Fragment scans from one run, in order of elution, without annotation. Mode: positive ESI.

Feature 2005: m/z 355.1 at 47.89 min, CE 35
m/z | height
:-: | :-:
267.0 | 999
284.9 | 158
339.0 | 42
337.3 | 32
336.6 | 30
269.1 | 19
284.3 | 11

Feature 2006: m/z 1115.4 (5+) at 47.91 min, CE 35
m/z | height
:-: | :-:
1103.4 | 999
1099.7 | 378
1200.3 | 374
1100.4 | 296
1225.2 | 290
1285.8 | 259
1257.4 | 252
1343.5 | 211
959.0 | 198
1175.4 | 197
1201.2 | 197
1229.4 | 197
964.3 | 187
1159.7 | 178
1334.9 | 173
1228.7 | 170
1330.3 | 168
1281.6 | 167
1054.1 | 159
1056.2 | 159
1340.8 | 156
1438.2 | 154

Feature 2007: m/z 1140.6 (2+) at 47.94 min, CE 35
m/z | height
:-: | :-:
1123.0 | 999
1084.3 | 604
1123.8 | 564
1075.5 | 543
1119.0 | 488
1114.3 | 383
1118.0 | 349
1306.9 | 276
1127.4 | 271
1110.0 | 262
1126.7 | 255
1027.8 | 211
1077.7 | 199
1307.8 | 191
1083.5 | 189
1069.7 | 186
1018.6 | 186
1806.9 | 162
1289.0 | 160
890.6 | 152
1068.5 | 150
1067.2 | 146

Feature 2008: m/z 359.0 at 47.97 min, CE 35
m/z | height
:-: | :-:
341.1 | 999
270.1 | 357
340.3 | 208
269.0 | 154
271.1 | 108
327.0 | 96
358.7 | 95
339.0 | 71
313.2 | 65
314.4 | 61
286.3 | 58
268.0 | 54
299.0 | 49
343.0 | 48
331.1 | 44
244.9 | 44
342.2 | 43
330.0 | 43
261.0 | 39
212.1 | 37
318.1 | 35
296.8 | 34

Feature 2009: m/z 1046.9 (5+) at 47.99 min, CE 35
m/z | height
:-: | :-:
1208.3 | 999
1028.9 | 751
1165.3 | 715
1029.8 | 669
1186.7 | 531
1032.4 | 448
1016.6 | 427
1213.3 | 364
1198.8 | 327
1267.3 | 316
1024.4 | 309
1028.2 | 288
1002.9 | 280
993.9 | 270
1018.6 | 254
906.9 | 234
979.9 | 233
1026.9 | 233
1178.4 | 231
1204.8 | 230
1234.6 | 226
1250.5 | 225

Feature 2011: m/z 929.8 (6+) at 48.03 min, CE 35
m/z | height
:-: | :-:
1205.4 | 999
907.1 | 642
758.5 | 587
960.8 | 547
903.7 | 524
1144.4 | 468
1200.8 | 442
998.8 | 421
858.6 | 420
1133.7 | 398
1161.9 | 354
1183.5 | 344
911.2 | 240
918.3 | 236
1139.1 | 224
1110.6 | 222
1037.4 | 215
1138.3 | 208
968.6 | 192
854.1 | 182
882.3 | 174
973.0 | 171

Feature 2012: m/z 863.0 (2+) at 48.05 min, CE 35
m/z | height
:-: | :-:
1280.7 | 999
1281.7 | 517
641.1 | 236
697.6 | 194
604.4 | 161
816.5 | 118
489.3 | 91
1121.6 | 90
703.4 | 83
445.2 | 82
1036.6 | 79
332.1 | 74
770.9 | 72
909.5 | 60
1022.6 | 58
979.6 | 58
417.2 | 55
1236.5 | 51
287.2 | 48
1183.7 | 43
1037.7 | 43
605.4 | 42

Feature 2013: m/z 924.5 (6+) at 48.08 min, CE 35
m/z | height
:-: | :-:
1197.0 | 999
780.3 | 974
1138.6 | 739
968.3 | 720
758.5 | 663
996.9 | 642
1125.3 | 566
1192.7 | 506
954.3 | 486
900.4 | 483
969.0 | 451
907.1 | 431
1290.9 | 419
1132.7 | 415
964.0 | 385
1153.5 | 377
1104.7 | 350
1009.4 | 335
1175.3 | 330
836.8 | 328
714.7 | 317
985.6 | 308

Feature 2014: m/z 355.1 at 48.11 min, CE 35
m/z | height
:-: | :-:
267.0 | 999
284.9 | 144
339.2 | 40
337.1 | 40
268.9 | 17
336.4 | 17
311.1 | 13

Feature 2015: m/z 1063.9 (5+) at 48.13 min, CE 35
m/z | height
:-: | :-:
1201.1 | 999
1179.5 | 416
1157.6 | 258
1034.0 | 234
1046.4 | 144
1045.6 | 132
1129.5 | 125
1031.4 | 112
1268.5 | 110
1175.1 | 97
1243.1 | 89
1048.3 | 83
1259.4 | 82
1330.3 | 81
1049.3 | 72
1166.4 | 72
1044.8 | 72
1378.4 | 71
1196.9 | 70
1038.8 | 70
1202.3 | 69
1033.4 | 65

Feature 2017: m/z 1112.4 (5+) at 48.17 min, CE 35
m/z | height
:-: | :-:
1225.3 | 999
1253.5 | 629
1201.9 | 583
959.1 | 531
1196.7 | 517
1220.8 | 405
1438.2 | 369
1282.2 | 367
1171.4 | 356
1053.6 | 324
1343.5 | 315
1052.8 | 308
1201.2 | 276
1158.0 | 274
1332.2 | 261
1172.2 | 241
1224.5 | 239
836.9 | 237
932.5 | 223
1439.1 | 218
1045.7 | 207
1259.0 | 204

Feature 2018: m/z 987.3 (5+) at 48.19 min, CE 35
m/z | height
:-: | :-:
1242.7 | 999
932.3 | 559
1080.2 | 382
1243.5 | 209
1013.6 | 202
1113.1 | 188
1051.6 | 185
1207.5 | 183
933.0 | 169
1236.8 | 137
969.8 | 120
1080.9 | 109
968.8 | 99
1156.2 | 96
928.4 | 95
967.8 | 95
1280.6 | 87
1114.0 | 85
1125.1 | 75
927.7 | 75
911.1 | 74
1074.6 | 73

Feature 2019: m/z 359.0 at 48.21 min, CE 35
m/z | height
:-: | :-:
341.1 | 999
270.0 | 268
340.3 | 202
269.0 | 150
327.1 | 102
271.1 | 99
268.1 | 87
359.0 | 76
338.9 | 72
342.1 | 70
312.5 | 53
287.0 | 43
287.9 | 39
299.2 | 37
342.9 | 36
315.2 | 36
323.1 | 35
300.1 | 35
313.4 | 33
229.0 | 32
231.2 | 31
318.2 | 31

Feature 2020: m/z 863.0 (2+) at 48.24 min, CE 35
m/z | height
:-: | :-:
1280.7 | 999
1281.7 | 507
604.4 | 207
1121.5 | 156
703.3 | 139
1036.8 | 113
844.7 | 108
829.7 | 101
845.7 | 97
445.1 | 90
816.6 | 88
287.2 | 84
640.8 | 80
1551.7 | 78
697.5 | 77
979.5 | 75
1037.6 | 74
909.1 | 70
417.1 | 68
847.7 | 67
489.2 | 67
1393.9 | 67

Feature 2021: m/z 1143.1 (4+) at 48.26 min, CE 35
m/z | height
:-: | :-:
1438.0 | 999
1202.1 | 712
1438.9 | 491
959.2 | 477
1333.1 | 428
1201.2 | 318
1045.7 | 314
1084.6 | 302
1111.2 | 294
1259.9 | 292
1130.6 | 287
932.4 | 283
951.4 | 273
1428.8 | 245
1338.1 | 241
1004.8 | 240
758.5 | 239
1127.1 | 221
1125.0 | 213
1265.5 | 212
1027.5 | 211
1085.5 | 205

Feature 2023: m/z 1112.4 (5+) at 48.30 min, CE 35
m/z | height
:-: | :-:
1224.9 | 999
1201.7 | 953
1053.4 | 850
1253.4 | 767
1171.6 | 714
1196.3 | 711
1344.1 | 538
1437.7 | 533
958.8 | 503
1281.8 | 460
1220.7 | 451
1225.5 | 443
959.5 | 430
1438.6 | 401
1045.6 | 324
932.6 | 323
1143.3 | 306
952.0 | 297
1332.1 | 294
1334.5 | 274
953.1 | 268
1296.7 | 224

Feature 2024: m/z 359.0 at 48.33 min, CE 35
m/z | height
:-: | :-:
341.1 | 999
270.0 | 256
269.0 | 124
340.1 | 115
271.0 | 107
318.0 | 89
339.0 | 70
315.0 | 68
323.1 | 65
327.1 | 62
342.2 | 56
267.8 | 44
359.0 | 41
285.2 | 36
273.3 | 34
288.0 | 33
245.1 | 33
331.0 | 32
287.1 | 30
313.0 | 27
300.2 | 26
343.0 | 26

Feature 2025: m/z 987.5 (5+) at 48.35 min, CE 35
m/z | height
:-: | :-:
932.3 | 999
1243.0 | 823
1242.3 | 589
928.0 | 423
1080.2 | 411
1207.4 | 278
967.5 | 265
1201.0 | 244
969.4 | 241
1051.3 | 206
968.3 | 198
1013.3 | 171
1236.5 | 169
1113.3 | 157
946.3 | 145
1107.3 | 132
975.5 | 128
1076.4 | 126
1237.1 | 123
1045.5 | 117
965.6 | 115
1196.6 | 111

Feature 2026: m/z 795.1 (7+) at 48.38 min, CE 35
m/z | height
:-: | :-:
780.0 | 999
777.4 | 861
776.6 | 772
1110.9 | 740
758.5 | 715
774.9 | 632
903.8 | 621
680.7 | 619
899.7 | 614
882.2 | 612
865.9 | 589
753.5 | 550
801.7 | 548
968.7 | 541
1133.2 | 511
770.9 | 509
742.7 | 488
1001.2 | 485
854.3 | 482
759.3 | 476
681.4 | 443
1176.2 | 439

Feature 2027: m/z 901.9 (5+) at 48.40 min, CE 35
m/z | height
:-: | :-:
1090.4 | 999
882.4 | 576
1062.2 | 559
854.3 | 486
883.5 | 468
968.6 | 415
858.6 | 404
1144.3 | 385
870.3 | 315
961.7 | 310
1111.1 | 281
1033.9 | 241
976.0 | 241
1138.4 | 222
1053.8 | 220
991.3 | 200
884.8 | 191
1296.9 | 178
847.0 | 175
865.4 | 162
1105.8 | 158
874.4 | 156

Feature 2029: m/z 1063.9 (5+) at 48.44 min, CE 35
m/z | height
:-: | :-:
1157.7 | 999
1201.0 | 939
1179.3 | 809
1037.7 | 559
1045.4 | 550
1158.4 | 538
1032.9 | 446
1192.6 | 413
1046.2 | 390
1164.4 | 370
1202.0 | 322
1042.8 | 321
1031.8 | 320
1020.5 | 304
1180.3 | 278
1349.0 | 274
1287.9 | 258
1377.3 | 255
1429.8 | 255
1033.8 | 255
973.3 | 233
1184.2 | 228

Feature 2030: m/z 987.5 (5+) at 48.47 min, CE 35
m/z | height
:-: | :-:
1243.2 | 999
932.5 | 900
1242.5 | 632
1080.3 | 398
967.9 | 282
1113.6 | 227
1013.7 | 176
1236.8 | 175
1243.9 | 173
928.3 | 151
1207.6 | 150
968.9 | 142
911.7 | 138
1189.7 | 136
1051.2 | 136
967.0 | 132
1190.5 | 128
933.5 | 124
927.6 | 108
848.3 | 97
946.5 | 95
975.5 | 94

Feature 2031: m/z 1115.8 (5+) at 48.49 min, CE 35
m/z | height
:-: | :-:
1103.1 | 999
1229.0 | 690
1225.3 | 562
1099.5 | 472
1103.9 | 465
1212.8 | 431
1286.2 | 416
1100.2 | 361
1445.7 | 329
1200.3 | 327
1269.8 | 308
1344.1 | 308
959.7 | 299
1096.7 | 283
1414.6 | 279
964.9 | 274
1056.7 | 263
1285.6 | 263
1171.7 | 260
1055.8 | 260
1209.9 | 260
1184.5 | 247

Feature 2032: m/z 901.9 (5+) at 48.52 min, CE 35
m/z | height
:-: | :-:
1090.2 | 999
1091.0 | 603
883.7 | 502
1062.2 | 431
1138.4 | 348
858.8 | 269
870.1 | 212
1110.8 | 207
885.9 | 196
1378.3 | 193
875.3 | 185
1144.3 | 181
1001.4 | 180
882.4 | 180
961.7 | 177
850.9 | 165
1071.6 | 157
1048.7 | 155
876.2 | 151
847.2 | 142
1098.6 | 138
886.8 | 133

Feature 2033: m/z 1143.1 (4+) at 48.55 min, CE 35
m/z | height
:-: | :-:
1437.7 | 999
1201.6 | 821
1438.6 | 352
1128.2 | 344
1127.4 | 328
1045.5 | 325
1126.7 | 325
1212.8 | 317
1106.5 | 291
1130.2 | 290
1439.4 | 273
1110.9 | 262
1084.9 | 255
836.9 | 250
1169.7 | 242
845.7 | 231
1125.0 | 230
1065.3 | 227
1172.7 | 222
932.2 | 214
1369.8 | 207
1175.7 | 204

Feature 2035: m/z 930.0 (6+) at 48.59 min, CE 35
m/z | height
:-: | :-:
903.7 | 999
1205.3 | 874
1138.5 | 769
758.6 | 759
1200.8 | 670
960.8 | 593
1144.5 | 536
907.3 | 469
858.6 | 421
998.8 | 367
1133.7 | 367
1161.9 | 350
1183.7 | 336
1296.8 | 298
1182.7 | 293
911.2 | 284
845.4 | 274
1094.5 | 255
882.3 | 250
1037.4 | 240
973.0 | 224
1182.1 | 219

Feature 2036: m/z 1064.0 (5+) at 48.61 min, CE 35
m/z | height
:-: | :-:
1201.2 | 999
1157.9 | 521
1179.3 | 438
1196.6 | 305
1034.1 | 276
1001.5 | 189
1205.1 | 185
1027.4 | 167
1032.5 | 145
1259.7 | 133
1268.6 | 130
1197.3 | 129
1184.2 | 125
1042.5 | 123
1046.3 | 117
1129.3 | 109
1045.6 | 103
1043.7 | 99
1174.8 | 98
1049.4 | 93
1375.5 | 86
1192.4 | 86

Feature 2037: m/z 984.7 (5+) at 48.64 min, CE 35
m/z | height
:-: | :-:
932.6 | 999
1243.3 | 775
1242.7 | 510
1080.2 | 344
967.6 | 240
1193.7 | 240
1013.5 | 226
1113.8 | 201
928.0 | 154
911.3 | 117
1051.3 | 117
931.9 | 116
1197.8 | 112
1113.0 | 97
1076.6 | 91
1177.9 | 83
1176.4 | 82
841.0 | 77
1156.1 | 75
1237.6 | 73
958.6 | 73
1081.0 | 70

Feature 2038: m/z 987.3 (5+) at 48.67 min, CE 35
m/z | height
:-: | :-:
1242.6 | 999
932.3 | 804
1080.3 | 459
1207.4 | 392
967.7 | 330
927.5 | 326
1236.6 | 281
923.3 | 203
993.9 | 186
968.6 | 153
933.3 | 135
1051.4 | 130
1074.5 | 129
1046.6 | 128
1047.6 | 123
911.1 | 121
1073.8 | 118
1173.2 | 107
1052.7 | 107
1299.5 | 106
1113.3 | 103
864.8 | 94

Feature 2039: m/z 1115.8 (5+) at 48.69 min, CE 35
m/z | height
:-: | :-:
1100.2 | 999
1099.3 | 829
1201.9 | 749
1254.1 | 591
1103.6 | 585
1225.2 | 540
1056.4 | 465
1173.8 | 458
959.1 | 438
1229.1 | 421
1224.6 | 409
1201.2 | 396
1171.7 | 380
964.7 | 364
1045.8 | 347
959.8 | 340
1097.5 | 339
1043.7 | 332
1009.8 | 315
845.4 | 315
1057.3 | 310
1334.7 | 303

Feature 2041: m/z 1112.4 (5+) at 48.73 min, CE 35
m/z | height
:-: | :-:
1225.1 | 999
1201.9 | 575
1281.8 | 573
1053.2 | 528
1171.5 | 525
1343.7 | 492
959.1 | 475
1253.2 | 407
1196.3 | 389
1437.6 | 365
1438.4 | 349
932.6 | 293
1045.7 | 277
836.8 | 276
951.4 | 250
1334.9 | 246
953.4 | 240
1220.9 | 239
1143.4 | 214
1054.0 | 213
1332.3 | 205
1201.2 | 185

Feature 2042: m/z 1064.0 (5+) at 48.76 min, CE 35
m/z | height
:-: | :-:
1201.3 | 999
1179.6 | 762
1157.6 | 281
1196.6 | 186
1037.9 | 178
1033.8 | 161
1268.6 | 156
1034.5 | 115
1192.3 | 75
515.3 | 69
602.5 | 66
1032.4 | 66
1255.9 | 63
1175.2 | 60
1045.6 | 59
1090.9 | 59
1264.2 | 58
1158.3 | 57
1095.0 | 57
1205.8 | 56
1030.0 | 52
1051.0 | 47

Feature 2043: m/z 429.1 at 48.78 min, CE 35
m/z | height
:-: | :-:
341.0 | 999
358.5 | 86
411.0 | 82
410.3 | 60
318.9 | 45
357.5 | 24
383.0 | 22
209.0 | 21
385.1 | 17
369.1 | 15
373.1 | 13
429.0 | 11
384.0 | 11
355.0 | 11
388.0 | 11
401.1 | 10
370.0 | 10
393.1 | 10
409.0 | 10

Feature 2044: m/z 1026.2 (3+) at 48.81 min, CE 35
m/z | height
:-: | :-:
1225.4 | 999
1171.6 | 767
1143.4 | 489
951.0 | 388
1111.1 | 343
982.5 | 338
968.2 | 322
1196.4 | 290
977.0 | 261
1007.9 | 256
1014.7 | 229
1226.1 | 221
1110.3 | 216
980.4 | 209
1004.7 | 185
1329.4 | 179
1287.1 | 173
1093.6 | 172
1139.5 | 172
988.9 | 166
1221.2 | 166
915.3 | 160

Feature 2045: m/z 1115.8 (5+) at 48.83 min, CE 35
m/z | height
:-: | :-:
1103.1 | 999
1099.4 | 660
1175.7 | 360
1225.7 | 350
959.4 | 335
1196.2 | 329
1202.0 | 289
1073.4 | 268
1226.9 | 250
1094.1 | 238
958.3 | 235
1286.0 | 235
951.4 | 231
1199.8 | 230
1334.0 | 229
942.9 | 228
1438.2 | 227
1335.0 | 220
1100.5 | 211
1097.3 | 211
1209.8 | 210
932.6 | 201

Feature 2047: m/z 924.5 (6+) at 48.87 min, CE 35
m/z | height
:-: | :-:
1192.5 | 999
780.3 | 899
1196.9 | 822
968.3 | 725
1138.5 | 708
758.5 | 616
878.2 | 614
1197.7 | 551
969.1 | 547
1291.3 | 444
997.0 | 438
900.4 | 422
1132.9 | 366
1139.5 | 360
1176.3 | 336
1008.9 | 332
905.7 | 330
1001.1 | 317
906.6 | 314
870.8 | 299
953.9 | 297
379.9 | 283

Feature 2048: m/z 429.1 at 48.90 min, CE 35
m/z | height
:-: | :-:
341.0 | 999
411.1 | 95
358.5 | 82
318.9 | 50
410.1 | 35
357.2 | 19
209.0 | 18
387.9 | 18
369.1 | 17
393.0 | 14
383.1 | 12
409.2 | 12
412.2 | 11
385.2 | 11
382.3 | 10

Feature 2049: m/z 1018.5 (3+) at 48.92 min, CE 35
m/z | height
:-: | :-:
942.7 | 999
829.6 | 771
1169.6 | 715
1290.0 | 653
1001.1 | 572
588.3 | 500
1056.9 | 480
1348.2 | 459
716.5 | 444
1104.1 | 406
1293.9 | 364
475.3 | 361
1112.9 | 357
1288.3 | 353
1404.9 | 334
1055.9 | 320
1183.9 | 305
925.4 | 280
1160.5 | 280
1131.8 | 257
1234.1 | 255
1000.0 | 238

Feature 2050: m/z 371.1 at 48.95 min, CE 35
m/z | height
:-: | :-:
355.1 | 999
353.1 | 161
352.3 | 91
227.1 | 73
310.8 | 57
259.0 | 53
330.1 | 43
283.1 | 30
129.0 | 29
282.1 | 29
335.1 | 29
329.1 | 28
327.2 | 26
147.0 | 24
370.9 | 21
281.2 | 19
267.2 | 18
350.9 | 18
312.3 | 18
334.4 | 16
298.8 | 16
294.9 | 14

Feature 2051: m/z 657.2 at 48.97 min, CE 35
m/z | height
:-: | :-:
366.2 | 999
639.1 | 799
611.1 | 376
620.7 | 364
204.1 | 331
598.1 | 221
445.3 | 206
638.2 | 203
543.1 | 174
640.3 | 173
274.1 | 164
637.3 | 158
621.6 | 117
595.0 | 115
561.0 | 107
636.5 | 95
292.2 | 93
584.3 | 89
627.3 | 86
612.2 | 84
534.8 | 78
647.8 | 70

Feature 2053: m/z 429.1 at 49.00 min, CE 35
m/z | height
:-: | :-:
341.1 | 999
358.6 | 105
411.1 | 101
319.0 | 58
410.4 | 49
357.8 | 28
373.2 | 27
383.0 | 19
356.8 | 16
370.0 | 14
393.0 | 12
408.3 | 12
385.1 | 11
208.9 | 11
409.4 | 11
316.1 | 11
387.9 | 10
369.1 | 10

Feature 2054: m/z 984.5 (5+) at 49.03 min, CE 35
m/z | height
:-: | :-:
1242.5 | 999
932.2 | 701
1080.2 | 428
1193.7 | 277
967.7 | 251
966.1 | 229
1113.4 | 191
1236.6 | 175
928.1 | 170
946.4 | 151
830.9 | 116
1096.0 | 112
1013.9 | 111
1013.2 | 111
896.4 | 109
1073.9 | 108
920.1 | 106
1057.7 | 105
1177.5 | 105
1138.5 | 104
1128.2 | 103
911.0 | 99

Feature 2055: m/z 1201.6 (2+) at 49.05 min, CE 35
m/z | height
:-: | :-:
1531.3 | 999
1183.9 | 947
1530.5 | 831
1317.6 | 768
1303.9 | 632
1439.1 | 584
1551.7 | 582
1185.1 | 576
1140.0 | 535
1151.2 | 511
1164.5 | 507
808.7 | 475
1493.2 | 460
1129.7 | 460
1411.1 | 453
1170.5 | 405
1354.9 | 392
1335.0 | 390
1124.0 | 386
1168.0 | 379
1328.9 | 377
1160.2 | 365

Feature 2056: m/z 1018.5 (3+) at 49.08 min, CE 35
m/z | height
:-: | :-:
942.6 | 999
1000.2 | 885
1056.0 | 825
1294.2 | 747
1201.1 | 742
716.5 | 720
1169.7 | 698
829.6 | 562
1347.4 | 501
986.2 | 489
588.6 | 476
1152.3 | 465
1243.1 | 446
1113.1 | 393
1289.4 | 360
943.6 | 353
1047.5 | 352
998.8 | 346
968.3 | 345
1183.9 | 338
970.8 | 333
1095.3 | 331

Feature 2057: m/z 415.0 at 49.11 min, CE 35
m/z | height
:-: | :-:
327.0 | 999
397.1 | 126
344.6 | 108
396.2 | 89
399.1 | 35
321.1 | 28
371.2 | 25
369.2 | 22
395.1 | 20
378.9 | 20
355.4 | 19
387.1 | 17
359.3 | 17
370.0 | 15
341.0 | 15
374.0 | 13
394.0 | 10

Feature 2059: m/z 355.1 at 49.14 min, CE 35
m/z | height
:-: | :-:
267.0 | 999
284.9 | 165
337.1 | 40
339.1 | 38
269.0 | 18
336.3 | 13
335.1 | 12

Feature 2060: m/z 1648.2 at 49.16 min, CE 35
m/z | height
:-: | :-:
1395.8 | 999
1631.1 | 948
1558.3 | 508
1576.0 | 460
1629.2 | 431
1036.6 | 339
1634.7 | 330
1627.0 | 291
1292.5 | 240
1584.9 | 240
849.5 | 136
1286.8 | 119

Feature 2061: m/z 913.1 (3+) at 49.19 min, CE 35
m/z | height
:-: | :-:
1175.2 | 999
1124.7 | 557
1282.0 | 365
1232.4 | 269
994.2 | 230
895.0 | 206
1282.7 | 193
802.5 | 191
603.6 | 189
931.6 | 185
1098.3 | 140
389.2 | 130
968.7 | 122
1003.7 | 118
1233.2 | 111
1023.5 | 101
895.8 | 99
1166.5 | 98
1043.7 | 98
1176.1 | 94
886.8 | 91
490.4 | 89

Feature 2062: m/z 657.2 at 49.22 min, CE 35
m/z | height
:-: | :-:
366.1 | 999
639.3 | 790
445.4 | 593
638.5 | 494
292.0 | 340
204.0 | 291
597.9 | 248
621.1 | 231
640.4 | 201
637.0 | 181
274.2 | 177
443.4 | 145
613.3 | 144
610.6 | 138
543.0 | 138
616.9 | 120
611.6 | 112
273.6 | 103
620.3 | 100
572.8 | 92
563.2 | 92
601.7 | 89

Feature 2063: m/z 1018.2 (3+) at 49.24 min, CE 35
m/z | height
:-: | :-:
942.7 | 999
716.6 | 798
1233.7 | 682
1000.4 | 588
1290.2 | 580
1347.3 | 494
1104.5 | 493
1169.8 | 450
1293.9 | 408
1112.7 | 401
829.5 | 347
933.2 | 347
1155.6 | 342
1161.8 | 331
1055.5 | 323
943.7 | 303
1193.4 | 297
360.3 | 296
1151.6 | 296
1154.5 | 279
1169.1 | 264
1348.2 | 260

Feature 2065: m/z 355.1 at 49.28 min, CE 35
m/z | height
:-: | :-:
267.0 | 999
284.9 | 150
337.0 | 45
339.0 | 39
269.0 | 14
336.0 | 12
309.0 | 11

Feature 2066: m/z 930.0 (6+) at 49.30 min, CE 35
m/z | height
:-: | :-:
1205.4 | 999
758.5 | 938
907.0 | 838
1138.6 | 653
961.2 | 556
903.7 | 541
1133.9 | 528
1201.2 | 460
858.5 | 432
882.5 | 385
1144.1 | 341
1196.5 | 330
911.3 | 326
987.8 | 311
1285.2 | 294
910.5 | 293
912.1 | 282
1162.0 | 270
900.4 | 267
1109.9 | 267
1182.6 | 250
1183.2 | 220

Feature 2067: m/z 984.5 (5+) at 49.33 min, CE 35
m/z | height
:-: | :-:
1242.7 | 999
932.3 | 523
1080.3 | 350
966.4 | 201
1193.5 | 169
1113.2 | 155
1013.4 | 153
967.8 | 144
928.0 | 133
1237.0 | 104
951.1 | 88
911.3 | 87
1051.0 | 87
969.9 | 86
1428.0 | 83
933.2 | 82
1210.5 | 78
1077.4 | 77
1074.3 | 71
841.0 | 70
922.6 | 69
1051.7 | 68

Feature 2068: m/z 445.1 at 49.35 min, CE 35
m/z | height
:-: | :-:
429.2 | 999
427.1 | 401
428.5 | 252
341.0 | 208
426.4 | 89
386.0 | 56
425.1 | 53
399.0 | 47
409.5 | 40
404.1 | 36
401.2 | 34
360.8 | 33
403.4 | 32
369.8 | 32
350.8 | 31
385.2 | 29
331.1 | 27
408.7 | 26
358.9 | 20
327.1 | 20
421.9 | 20
349.1 | 20

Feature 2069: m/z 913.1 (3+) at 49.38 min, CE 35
m/z | height
:-: | :-:
895.0 | 999
1282.8 | 727
1232.4 | 637
1124.8 | 615
892.9 | 537
816.1 | 489
987.2 | 487
1175.1 | 458
895.7 | 443
1282.2 | 418
900.0 | 381
845.9 | 349
887.6 | 344
937.3 | 333
853.1 | 324
798.9 | 299
876.6 | 292
830.7 | 282
866.0 | 279
790.3 | 265
839.9 | 248
884.3 | 245

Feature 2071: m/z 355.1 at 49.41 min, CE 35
m/z | height
:-: | :-:
267.0 | 999
284.9 | 138
336.9 | 45
339.0 | 41
269.1 | 14
308.9 | 12

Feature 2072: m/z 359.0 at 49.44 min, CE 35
m/z | height
:-: | :-:
341.1 | 999
340.4 | 290
270.0 | 263
269.0 | 136
327.0 | 132
271.1 | 72
358.8 | 63
343.0 | 62
213.2 | 58
339.0 | 56
313.0 | 56
300.0 | 54
267.9 | 50
323.1 | 50
287.9 | 43
342.1 | 40
287.0 | 38
301.0 | 29
330.5 | 28
318.1 | 27
299.1 | 26
314.2 | 26

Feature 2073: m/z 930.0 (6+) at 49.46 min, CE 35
m/z | height
:-: | :-:
903.9 | 999
1205.4 | 757
758.5 | 644
907.5 | 578
1138.7 | 562
916.0 | 404
960.5 | 393
1201.5 | 381
968.7 | 374
906.6 | 339
912.1 | 281
896.7 | 270
858.1 | 243
998.8 | 240
1200.6 | 235
1183.9 | 224
911.2 | 213
854.1 | 182
1072.9 | 170
961.2 | 168
1297.4 | 167
1133.5 | 160

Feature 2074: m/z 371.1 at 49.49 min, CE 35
m/z | height
:-: | :-:
355.1 | 999
353.0 | 222
226.9 | 63
310.9 | 52
282.1 | 42
330.0 | 38
129.0 | 38
352.1 | 31
259.2 | 29
147.0 | 26
283.1 | 25
324.6 | 20
351.2 | 20
327.2 | 17
313.2 | 16
312.1 | 16
329.2 | 16
281.2 | 13
371.0 | 13
258.5 | 13
240.9 | 12
253.3 | 12

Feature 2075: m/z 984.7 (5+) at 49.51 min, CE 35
m/z | height
:-: | :-:
932.6 | 999
1242.6 | 690
1243.4 | 645
1080.1 | 435
1013.6 | 212
1193.4 | 183
1080.9 | 164
967.8 | 161
1113.0 | 157
841.2 | 155
927.7 | 142
1051.1 | 130
1236.5 | 128
911.4 | 125
1237.5 | 118
1210.6 | 100
928.4 | 95
1074.8 | 95
1176.5 | 90
1194.5 | 89
1125.0 | 75
894.3 | 73

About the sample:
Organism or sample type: Homo sapiens
Mass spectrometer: Thermo LTQ XL
Treatment: exercise on treadmill
Material: sweat
Fraction: gel slice A
Method: gel loaded with 2ug_Protein
This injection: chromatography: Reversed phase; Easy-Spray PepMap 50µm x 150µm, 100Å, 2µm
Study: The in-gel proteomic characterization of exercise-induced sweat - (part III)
